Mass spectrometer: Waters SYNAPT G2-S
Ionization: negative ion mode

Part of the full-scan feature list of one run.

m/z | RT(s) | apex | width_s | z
197.808 | 41 | 5.4e4 | 6 | -
195.811 | 41 | 3.7e4 | 5 | -
199.805 | 41 | 2.2e4 | 5 | -
194.997 | 43 | 3.1e4 | 4 | -
160.842 | 43 | 3.0e4 | 5 | -
162.839 | 43 | 3.0e4 | 5 | -
227.023 | 43 | 1.9e4 | 5 | -
152.003 | 43 | 1.6e4 | 5 | -
377.086 | 44 | 1.8e6 | 6 | 1
539.138 | 44 | 1.9e5 | 5 | 1
166.018 | 44 | 1.4e5 | 4 | -
701.190 | 44 | 1.3e5 | 5 | -
196.029 | 44 | 7.7e4 | 4 | -
124.008 | 44 | 4.8e4 | 5 | -
466.123 | 44 | 4.3e4 | 4 | -
161.046 | 44 | 3.0e4 | 5 | -
225.007 | 44 | 2.8e4 | 5 | -
154.018 | 44 | 2.7e4 | 5 | -
628.175 | 44 | 2.6e4 | 4 | -
215.033 | 44 | 1.7e4 | 6 | -
387.060 | 44 | 1.6e4 | 6 | -
347.075 | 44 | 1.6e4 | 5 | -
256.059 | 44 | 1.0e4 | 6 | -
209.013 | 44 | 9.8e3 | 5 | -
341.109 | 46 | 7.8e5 | 7 | 1
503.161 | 46 | 5.5e4 | 6 | 1
179.056 | 46 | 3.9e4 | 6 | 1
506.154 | 46 | 3.6e4 | 4 | 1
683.224 | 46 | 1.5e4 | 4 | -
387.114 | 46 | 1.4e4 | 7 | -
418.112 | 46 | 1.2e4 | 6 | -
267.073 | 47 | 3.3e4 | 5 | -
128.036 | 47 | 1.8e4 | 5 | -
206.997 | 47 | 1.5e4 | 5 | -
180.034 | 47 | 1.3e4 | 5 | -
315.084 | 47 | 1.2e4 | 3 | 1
290.088 | 47 | 1.1e4 | 6 | 1
305.070 | 48 | 1.4e5 | 4 | -
307.085 | 48 | 3.5e4 | 4 | -
433.114 | 48 | 2.1e4 | 3 | -
495.143 | 48 | 1.6e4 | 3 | -
289.111 | 48 | 1.4e4 | 4 | -
431.140 | 49 | 2.7e4 | 5 | 1
180.973 | 53 | 1.3e4 | 7 | -
112.986 | 54 | 3.7e4 | 7 | 1
248.960 | 54 | 3.6e4 | 7 | 1
316.947 | 54 | 2.3e4 | 7 | 1
384.935 | 54 | 1.2e4 | 7 | -
226.966 | 55 | 1.8e4 | 4 | 1
158.979 | 57 | 2.7e4 | 4 | 1
135.031 | 64 | 3.2e4 | 3 | 1
151.026 | 66 | 5.3e4 | 5 | 1
134.048 | 69 | 1.2e4 | 7 | 1
243.062 | 72 | 9.9e3 | 5 | 1
194.049 | 79 | 1.3e4 | 7 | 1
130.088 | 81 | 1.4e4 | 20 | 1
267.074 | 94 | 4.1e4 | 7 | 1
164.072 | 157 | 2.3e4 | 8 | 1
232.059 | 157 | 1.1e4 | 10 | 1
144.046 | 169 | 1.5e4 | 7 | 1
218.103 | 183 | 2.7e4 | 4 | 1
432.174 | 186 | 7.8e4 | 15 | 1
184.062 | 196 | 1.1e4 | 4 | 1
289.111 | 230 | 1.1e4 | 7 | 1
313.086 | 234 | 1.1e4 | 5 | 1
307.085 | 237 | 1.8e4 | 5 | 1
241.108 | 239 | 1.1e4 | 5 | 1
443.191 | 241 | 9.8e3 | 6 | 1
160.040 | 245 | 2.1e4 | 6 | 1
457.062 | 245 | 1.4e4 | 6 | 1
435.080 | 245 | 1.3e4 | 6 | 1
296.015 | 245 | 1.2e4 | 12 | 1
305.070 | 249 | 3.3e5 | 5 | 1
327.052 | 249 | 7.6e4 | 5 | 1
433.113 | 250 | 2.0e5 | 5 | 1
313.071 | 250 | 1.4e4 | 5 | 1
206.046 | 252 | 1.8e5 | 5 | 1
162.056 | 252 | 1.3e5 | 5 | 1
457.062 | 252 | 3.0e4 | 4 | 1
435.080 | 252 | 2.4e4 | 5 | 1
228.028 | 252 | 1.1e4 | 5 | -
256.065 | 259 | 1.2e4 | 5 | 1
229.156 | 261 | 1.9e4 | 8 | 1
307.085 | 263 | 4.0e4 | 6 | 1
495.143 | 263 | 1.8e4 | 5 | 1
300.055 | 263 | 1.7e4 | 13 | 1
329.067 | 263 | 1.3e4 | 6 | 1
211.018 | 263 | 1.0e4 | 10 | 1
331.119 | 275 | 3.5e4 | 5 | 1
435.129 | 279 | 2.0e4 | 5 | 1
137.061 | 279 | 1.3e4 | 5 | -
333.134 | 282 | 1.0e5 | 5 | 1
355.116 | 282 | 2.1e4 | 5 | 1
387.166 | 284 | 1.1e4 | 5 | 1
353.158 | 289 | 6.4e4 | 10 | 1
593.330 | 290 | 2.1e5 | 4 | 1
661.316 | 290 | 1.5e4 | 9 | 1
285.171 | 291 | 1.4e6 | 8 | 1
901.487 | 291 | 3.9e4 | 4 | 1
498.210 | 291 | 1.5e4 | 4 | 1
